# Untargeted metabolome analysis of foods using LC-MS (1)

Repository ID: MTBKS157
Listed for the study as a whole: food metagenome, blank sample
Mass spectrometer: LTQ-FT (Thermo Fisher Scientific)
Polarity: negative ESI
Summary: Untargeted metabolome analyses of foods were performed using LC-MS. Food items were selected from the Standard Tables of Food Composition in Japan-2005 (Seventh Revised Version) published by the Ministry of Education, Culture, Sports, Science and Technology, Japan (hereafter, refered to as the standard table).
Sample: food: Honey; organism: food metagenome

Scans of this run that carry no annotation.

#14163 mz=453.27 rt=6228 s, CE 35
mzs: [407.34, 435.12]
intensities: [100, 6]

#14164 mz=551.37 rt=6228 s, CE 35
mzs: [506.41, 505.46, 507.40, 535.54, 496.60, 533.42, 534.61, 508.10, 537.43, 479.27, 516.49, 221.73, 421.42, 494.47, 489.50, 508.83, 457.78, 484.62]
intensities: [100, 44, 18, 13, 6, 6, 6, 4, 3, 2, 2, 2, 2, 2, 1, 1, 1, 1]

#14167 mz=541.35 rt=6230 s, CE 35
mzs: [523.48, 522.66, 467.62, 503.47, 482.76, 421.45, 478.93, 395.25, 497.51, 498.59, 505.29, 481.50, 287.32, 451.38, 443.42, 269.11, 513.46, 480.49]
intensities: [100, 9, 9, 6, 5, 4, 4, 3, 3, 3, 3, 3, 3, 3, 3, 2, 2, 2]

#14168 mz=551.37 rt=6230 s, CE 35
mzs: [506.29, 507.16, 535.52, 516.31, 508.56, 416.62, 533.53, 537.37, 534.70, 489.74, 462.06, 465.54]
intensities: [100, 9, 4, 4, 4, 3, 3, 2, 2, 1, 1, 1]

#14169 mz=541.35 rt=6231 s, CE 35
mzs: [497.27, 524.41, 498.39, 496.43, 481.44, 412.49, 523.58, 465.25, 505.45, 398.49, 287.21, 499.36, 355.56, 413.97, 450.33, 527.57, 183.26, 271.15]
intensities: [100, 76, 44, 23, 18, 16, 13, 12, 9, 6, 5, 4, 4, 4, 4, 4, 3, 3]

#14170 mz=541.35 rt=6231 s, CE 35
mzs: [525.46, 498.26, 507.46, 499.23, 469.22, 229.21, 465.38, 353.53, 524.69, 527.23, 432.58, 459.35, 515.61, 480.29, 293.38, 241.25, 495.09, 509.12]
intensities: [100, 26, 18, 12, 9, 7, 7, 7, 7, 6, 5, 5, 5, 4, 4, 4, 4, 4]

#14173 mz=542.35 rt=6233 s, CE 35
mzs: [524.33, 497.25, 288.51, 498.34, 501.20, 386.20, 481.57, 459.27, 440.45, 480.32, 441.17, 525.56, 269.39, 339.23, 483.74, 500.28, 506.28, 272.39]
intensities: [100, 68, 31, 26, 8, 7, 6, 6, 5, 5, 4, 4, 4, 4, 4, 4, 4, 4]

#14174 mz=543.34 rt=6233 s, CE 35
mzs: [525.18, 498.42, 525.83, 379.36, 507.50, 291.11, 523.85, 415.28, 543.23, 390.30, 401.37, 443.17, 227.08, 450.72, 455.07, 505.33, 440.15, 393.15]
intensities: [100, 31, 22, 14, 10, 10, 9, 9, 8, 8, 8, 7, 7, 7, 6, 5, 5, 5]

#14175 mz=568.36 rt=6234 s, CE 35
mzs: [550.42, 524.23, 549.74, 522.65, 470.79, 506.63, 438.46, 532.42, 540.21, 509.62, 489.73, 356.29, 513.05, 452.26, 521.39, 481.32, 493.43, 465.45]
intensities: [100, 61, 58, 31, 25, 25, 22, 21, 19, 19, 15, 15, 15, 13, 11, 11, 10, 10]

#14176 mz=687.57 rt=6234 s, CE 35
mzs: [641.75, 519.45, 687.22, 671.86, 607.44, 671.18, 504.90, 295.40, 627.37, 633.62, 669.70, 668.45, 445.66, 400.11, 557.84, 325.36, 643.36, 272.82]
intensities: [100, 4, 4, 4, 3, 3, 3, 3, 2, 2, 2, 2, 2, 2, 2, 2, 2, 2]

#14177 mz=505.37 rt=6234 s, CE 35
mzs: [459.43, 461.58, 343.32, 161.00, 487.22, 445.50, 463.33, 486.35, 448.49, 469.40, 325.44, 265.19, 413.33, 441.18, 415.28, 467.22, 505.43, 401.46]
intensities: [100, 25, 16, 14, 12, 8, 7, 6, 5, 5, 5, 4, 4, 4, 4, 4, 3, 3]

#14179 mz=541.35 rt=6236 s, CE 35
mzs: [524.33, 497.38, 498.47, 507.38, 287.33, 495.86, 480.62, 269.26, 525.60, 504.34, 463.29, 271.44, 368.47, 270.39, 481.53, 464.38, 404.22, 327.21]
intensities: [100, 31, 26, 15, 7, 6, 5, 5, 4, 4, 4, 3, 3, 3, 2, 2, 2, 2]

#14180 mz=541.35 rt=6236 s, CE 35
mzs: [525.42, 489.28, 498.24, 339.27, 499.33, 427.49, 515.71, 497.40, 403.22, 273.06, 289.07, 470.74, 505.44, 393.28, 423.77, 468.35, 329.40, 471.66]
intensities: [100, 15, 14, 12, 12, 11, 10, 6, 6, 6, 5, 5, 5, 5, 5, 4, 4, 4]

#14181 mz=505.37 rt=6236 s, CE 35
mzs: [459.41, 487.32, 161.00, 325.32, 469.03, 343.42, 375.36, 503.45, 399.38, 415.31, 417.29, 461.37, 460.03, 341.33, 447.13, 433.59, 489.48, 436.08]
intensities: [100, 28, 24, 18, 12, 12, 10, 8, 8, 8, 7, 7, 6, 5, 5, 5, 5, 5]

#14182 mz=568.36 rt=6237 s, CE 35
mzs: [549.60, 550.48, 507.31, 487.71, 489.69, 248.96, 510.31, 481.39, 522.92, 540.41, 505.63, 504.76, 236.93, 225.15, 227.91, 383.54, 479.49, 316.90]
intensities: [100, 82, 42, 42, 32, 31, 30, 29, 29, 28, 24, 21, 21, 20, 18, 16, 15, 15]

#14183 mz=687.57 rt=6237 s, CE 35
mzs: [641.69, 643.54, 670.52, 265.36, 651.28, 543.55, 421.57, 601.24, 669.67, 343.18, 659.64, 462.44, 467.31, 624.53, 590.51, 602.35, 419.16, 434.27]
intensities: [100, 8, 5, 5, 5, 3, 3, 3, 2, 2, 2, 2, 2, 2, 1, 1, 1, 1]

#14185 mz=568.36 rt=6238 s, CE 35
mzs: [549.64, 550.44, 505.52, 509.73, 524.56, 551.05, 234.25, 508.77, 531.95, 311.98, 411.28, 525.95, 407.67, 541.57, 495.22, 469.18, 381.49, 525.28]
intensities: [100, 41, 34, 22, 20, 19, 18, 17, 14, 10, 10, 10, 9, 7, 7, 7, 6, 5]

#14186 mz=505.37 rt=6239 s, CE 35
mzs: [459.52, 487.45, 486.61, 417.11, 399.46, 461.56, 415.31, 460.49, 266.09, 475.25, 469.36, 474.43, 325.45, 343.22, 181.06, 473.48, 159.02, 489.51]
intensities: [100, 10, 8, 8, 6, 6, 5, 4, 4, 4, 3, 3, 3, 3, 3, 3, 3, 3]

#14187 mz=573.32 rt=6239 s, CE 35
mzs: [519.55, 554.84, 555.61, 242.90, 537.76, 527.26, 429.45, 511.60, 529.19, 567.56, 493.30]
intensities: [100, 5, 4, 1, 1, 1, 1, 1, 1, 1, 1]

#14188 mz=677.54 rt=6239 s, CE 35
mzs: [659.62, 615.83, 633.87, 591.43, 393.31, 387.44, 631.71, 597.81, 642.04, 641.24, 658.93, 612.95, 353.31, 355.61, 375.57, 593.37, 407.38, 455.79]
intensities: [100, 70, 22, 22, 19, 14, 14, 13, 11, 11, 10, 10, 9, 9, 8, 7, 7, 7]

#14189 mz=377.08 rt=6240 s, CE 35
mzs: [179.00, 341.13, 160.98, 359.33, 263.02, 143.05, 358.21, 333.47, 281.06, 251.00, 215.10, 309.29, 233.02, 113.04, 221.13, 317.92, 303.50, 342.69]
intensities: [100, 92, 57, 24, 15, 14, 14, 12, 12, 11, 9, 7, 6, 6, 5, 4, 4, 4]

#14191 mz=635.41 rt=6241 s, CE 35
mzs: [455.52, 597.25, 599.30, 591.54, 617.60, 311.08, 573.79, 616.90, 555.33, 547.55, 590.77, 363.19, 265.25]
intensities: [100, 7, 4, 4, 3, 3, 3, 2, 2, 1, 1, 1, 1]

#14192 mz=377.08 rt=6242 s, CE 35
mzs: [178.93, 341.15, 161.01, 262.74, 359.27, 333.41, 280.58, 112.96, 332.36, 233.20, 297.13, 360.59, 143.12, 331.10, 358.30, 309.31, 349.53, 251.14]
intensities: [100, 86, 85, 15, 14, 14, 10, 10, 9, 8, 6, 6, 6, 6, 5, 4, 4, 4]

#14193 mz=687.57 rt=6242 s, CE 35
mzs: [641.71, 669.34, 591.37, 687.30, 643.65, 465.42, 531.37, 635.47, 617.98, 671.21, 375.16, 627.18, 607.24, 327.63, 653.72, 476.48, 479.40, 595.44]
intensities: [100, 4, 3, 3, 3, 2, 2, 2, 2, 2, 2, 2, 2, 1, 1, 1, 1, 1]

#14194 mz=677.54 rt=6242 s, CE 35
mzs: [659.72, 633.33, 615.85, 387.62, 593.22, 634.09, 639.30, 641.45, 299.40, 613.22, 476.70, 509.38, 297.40, 609.44, 623.55, 477.72, 605.26, 587.79]
intensities: [100, 60, 32, 31, 29, 26, 19, 15, 14, 14, 13, 12, 12, 11, 11, 10, 10, 10]

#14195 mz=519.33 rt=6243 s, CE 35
mzs: [501.48, 503.45, 502.48, 475.43, 265.15, 504.50, 476.42, 465.37, 463.44, 477.37, 266.14, 276.91, 262.99, 433.19, 483.29, 499.77, 371.42]
intensities: [100, 48, 45, 36, 17, 15, 13, 7, 4, 4, 2, 1, 1, 1, 1, 1, 1]

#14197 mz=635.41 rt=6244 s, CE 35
mzs: [455.42, 597.43, 599.30, 617.70, 589.36, 591.65, 573.80, 616.51, 367.51, 333.24, 471.38, 204.15]
intensities: [100, 8, 7, 6, 4, 3, 2, 2, 1, 1, 1, 1]

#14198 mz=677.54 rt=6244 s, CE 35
mzs: [659.58, 619.72, 615.71, 633.64, 641.52, 593.32, 599.59, 598.74, 617.25, 607.48, 605.65, 298.95, 623.66, 585.33, 543.34, 640.86, 465.42, 473.63]
intensities: [100, 85, 79, 74, 62, 57, 50, 43, 36, 34, 33, 33, 21, 17, 17, 16, 14, 13]

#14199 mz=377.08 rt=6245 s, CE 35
mzs: [178.94, 341.11, 160.98, 263.20, 142.85, 130.88, 359.28, 314.83, 358.25, 250.66, 214.95, 262.52, 232.72, 333.26, 309.20, 221.12, 322.97, 339.25]
intensities: [100, 82, 55, 14, 10, 10, 9, 8, 8, 6, 6, 5, 5, 4, 4, 4, 4, 4]

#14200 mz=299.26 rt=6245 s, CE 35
mzs: [253.32, 281.24, 283.21, 255.37, 271.37, 254.26, 211.24, 284.06, 233.32, 98.91, 237.31, 269.25, 198.94, 121.01, 256.29, 185.16, 193.33]
intensities: [100, 19, 8, 7, 4, 4, 4, 2, 2, 2, 2, 2, 1, 1, 1, 1, 1]

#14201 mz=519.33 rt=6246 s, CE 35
mzs: [501.45, 503.43, 475.36, 502.45, 476.47, 504.55, 265.15, 463.33, 465.39, 477.49, 266.14, 433.22, 473.13, 326.86, 499.44, 247.01, 473.83, 248.86]
intensities: [100, 46, 38, 37, 18, 15, 13, 5, 4, 3, 2, 2, 2, 1, 1, 1, 1, 1]

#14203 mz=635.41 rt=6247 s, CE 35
mzs: [455.50, 599.38, 617.40, 597.24, 573.66, 590.45, 618.11, 616.61, 575.51, 567.85]
intensities: [100, 10, 9, 3, 3, 3, 3, 2, 2, 1]

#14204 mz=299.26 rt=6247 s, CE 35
mzs: [253.24, 281.27, 255.32, 283.17, 239.00, 237.15, 271.07, 256.92, 184.92, 227.09, 199.30, 263.13, 284.32, 225.57, 140.94, 241.28, 185.88]
intensities: [100, 26, 10, 6, 3, 3, 3, 2, 2, 2, 1, 1, 1, 1, 1, 1, 1]

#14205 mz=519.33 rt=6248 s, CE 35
mzs: [501.43, 475.35, 502.48, 503.45, 476.43, 504.54, 265.06, 465.24, 463.13, 477.40, 266.20, 294.33, 237.13, 277.30, 249.10, 393.65, 499.22]
intensities: [100, 44, 42, 41, 19, 14, 13, 6, 4, 4, 3, 1, 1, 1, 1, 1, 1]

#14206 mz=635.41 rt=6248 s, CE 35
mzs: [456.47, 455.39, 618.55, 592.50, 598.32, 600.71, 590.76, 423.66, 573.50, 617.63, 561.44, 591.75, 457.20, 563.65, 508.21, 576.56, 593.58, 609.56]
intensities: [100, 44, 21, 19, 15, 15, 11, 10, 10, 9, 8, 7, 7, 5, 5, 4, 4, 4]

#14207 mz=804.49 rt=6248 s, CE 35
mzs: [758.52, 741.69, 785.89, 786.80, 712.64, 775.80, 779.84, 760.07, 474.57, 591.98, 532.33, 730.80, 776.46, 742.68, 789.85, 768.76, 382.35, 767.47]
intensities: [100, 7, 6, 5, 3, 3, 3, 2, 2, 2, 2, 2, 2, 1, 1, 1, 1, 1]

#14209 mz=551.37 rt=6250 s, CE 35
mzs: [505.27, 533.50, 507.23, 495.40, 508.43, 520.82, 535.48, 482.39, 489.44, 505.88, 515.69, 209.27, 534.52, 467.46, 339.22, 381.54, 313.30, 343.25]
intensities: [100, 32, 19, 12, 11, 9, 8, 6, 6, 6, 6, 6, 5, 4, 4, 4, 4, 4]

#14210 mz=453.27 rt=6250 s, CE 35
mzs: [407.40, 435.05]
intensities: [100, 4]

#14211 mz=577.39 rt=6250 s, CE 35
mzs: [531.36, 521.40, 541.29, 559.59, 533.36, 523.57, 477.89, 322.95, 255.35, 535.13, 389.52, 539.61, 557.38, 509.16, 497.94, 493.36, 488.90, 295.74]
intensities: [100, 68, 52, 52, 50, 24, 15, 15, 14, 14, 14, 10, 9, 8, 7, 7, 6, 6]

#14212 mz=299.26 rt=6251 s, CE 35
mzs: [253.36, 281.19, 255.32, 254.28, 283.10, 227.20, 239.26, 237.28, 267.09, 251.24, 213.27, 221.01, 271.29, 284.16, 225.25, 272.08, 194.97, 185.01]
intensities: [100, 18, 6, 5, 5, 4, 3, 3, 3, 3, 3, 2, 2, 2, 2, 1, 1, 1]

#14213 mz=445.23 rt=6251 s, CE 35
mzs: [427.32, 401.19, 381.15, 398.88, 295.23, 388.64, 337.25, 400.45, 417.67, 333.06, 407.34, 402.25, 428.47, 355.47, 389.38, 390.75, 357.21, 353.42]
intensities: [100, 92, 82, 43, 35, 29, 29, 26, 25, 23, 22, 22, 21, 20, 20, 17, 17, 17]

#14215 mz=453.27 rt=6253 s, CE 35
mzs: [407.33, 435.39, 434.78]
intensities: [100, 5, 2]

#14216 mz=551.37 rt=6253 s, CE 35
mzs: [505.36, 533.70, 507.30, 493.28, 495.44, 431.35, 522.36, 515.40, 497.66, 357.09, 491.58, 536.54, 535.34, 503.39, 533.04, 508.20, 339.14, 353.68]
intensities: [100, 54, 44, 24, 18, 16, 15, 9, 8, 8, 8, 8, 7, 6, 6, 6, 6, 5]

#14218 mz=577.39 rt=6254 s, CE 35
mzs: [531.46, 559.37, 541.28, 521.12, 523.53, 535.42, 533.27, 493.33, 536.61, 577.46, 319.11, 303.14, 243.38, 517.48, 509.62, 498.41, 328.59, 505.43]
intensities: [100, 36, 32, 28, 19, 18, 17, 14, 11, 10, 9, 8, 8, 7, 7, 6, 6, 5]

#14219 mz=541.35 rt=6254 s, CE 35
mzs: [523.27, 497.23, 503.25, 495.30, 457.52, 431.67, 269.43, 271.31, 397.38, 447.41, 367.48, 505.23, 481.75, 411.45, 421.90, 475.38, 330.28, 483.53]
intensities: [100, 9, 6, 3, 3, 3, 2, 2, 2, 2, 2, 2, 2, 2, 2, 1, 1, 1]

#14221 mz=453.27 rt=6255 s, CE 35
mzs: [407.33, 435.28, 434.63]
intensities: [100, 4, 2]

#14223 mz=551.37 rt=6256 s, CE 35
mzs: [505.30, 506.96, 506.02, 533.63, 489.12, 508.46, 479.46, 489.76, 512.81, 490.58, 509.21, 496.38, 514.62, 465.35, 449.39, 515.53, 209.20, 348.41]
intensities: [100, 37, 33, 25, 20, 16, 15, 14, 13, 13, 13, 11, 10, 10, 10, 9, 9, 8]

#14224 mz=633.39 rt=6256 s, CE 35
mzs: [453.43, 597.53, 615.65, 596.91, 589.71, 469.64, 565.26, 603.33, 614.86]
intensities: [100, 23, 6, 3, 2, 2, 1, 1, 1]

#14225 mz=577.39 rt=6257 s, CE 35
mzs: [531.36, 521.28, 541.11, 493.23, 533.52, 539.50, 423.12, 323.93, 523.59, 491.29, 521.90, 532.28, 487.12, 503.46, 325.25, 463.62, 559.46, 180.12]
intensities: [100, 33, 28, 21, 19, 10, 10, 10, 9, 8, 7, 6, 6, 6, 5, 5, 5, 5]

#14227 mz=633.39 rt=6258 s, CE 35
mzs: [453.38, 597.40, 589.49, 587.46, 615.40, 311.33]
intensities: [100, 20, 4, 1, 1, 1]

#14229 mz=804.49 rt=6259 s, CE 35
mzs: [758.48, 776.03, 785.95, 768.13, 741.93, 786.85, 742.81, 763.07, 699.54, 744.28, 759.97, 592.82]
intensities: [100, 6, 3, 3, 2, 2, 2, 1, 1, 1, 1, 1]

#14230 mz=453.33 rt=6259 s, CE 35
mzs: [407.42, 434.97]
intensities: [100, 6]

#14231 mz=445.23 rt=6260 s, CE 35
mzs: [380.97, 401.25, 427.01, 353.40, 399.26, 386.80, 354.85, 247.20, 429.82, 388.41, 355.53, 389.28, 136.97, 339.20, 365.50, 161.14, 187.07, 192.91]
intensities: [100, 70, 50, 35, 24, 23, 22, 21, 20, 18, 17, 17, 16, 13, 12, 12, 10, 10]

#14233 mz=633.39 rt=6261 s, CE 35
mzs: [453.39, 597.40, 415.28]
intensities: [100, 14, 1]

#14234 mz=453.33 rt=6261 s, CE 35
mzs: [407.29, 435.08]
intensities: [100, 5]

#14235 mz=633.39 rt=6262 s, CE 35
mzs: [454.44, 453.41, 598.34, 616.34, 591.35, 615.32, 211.33, 303.16, 349.41, 386.26, 466.94, 411.63, 562.27]
intensities: [100, 32, 18, 3, 2, 2, 2, 2, 1, 1, 1, 1, 1]

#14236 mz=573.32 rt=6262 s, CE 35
mzs: [519.52, 555.50, 243.16, 529.66, 405.33, 460.94, 485.31]
intensities: [100, 7, 2, 1, 1, 1, 1]

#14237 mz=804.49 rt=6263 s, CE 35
mzs: [758.47, 776.23, 785.82, 786.74, 760.66, 743.02, 712.57, 767.80, 474.46, 723.53, 759.90, 775.18, 742.25, 704.67, 473.31, 746.86, 386.34, 784.84]
intensities: [100, 7, 6, 5, 4, 4, 4, 3, 3, 2, 2, 2, 2, 2, 2, 2, 1, 1]

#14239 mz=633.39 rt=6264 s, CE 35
mzs: [454.39, 453.41, 598.22, 589.84, 615.63, 547.53, 587.86, 466.21, 590.76, 591.48, 324.15]
intensities: [100, 27, 15, 5, 4, 2, 2, 2, 1, 1, 1]

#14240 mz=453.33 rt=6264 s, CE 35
mzs: [407.33, 435.09]
intensities: [100, 6]
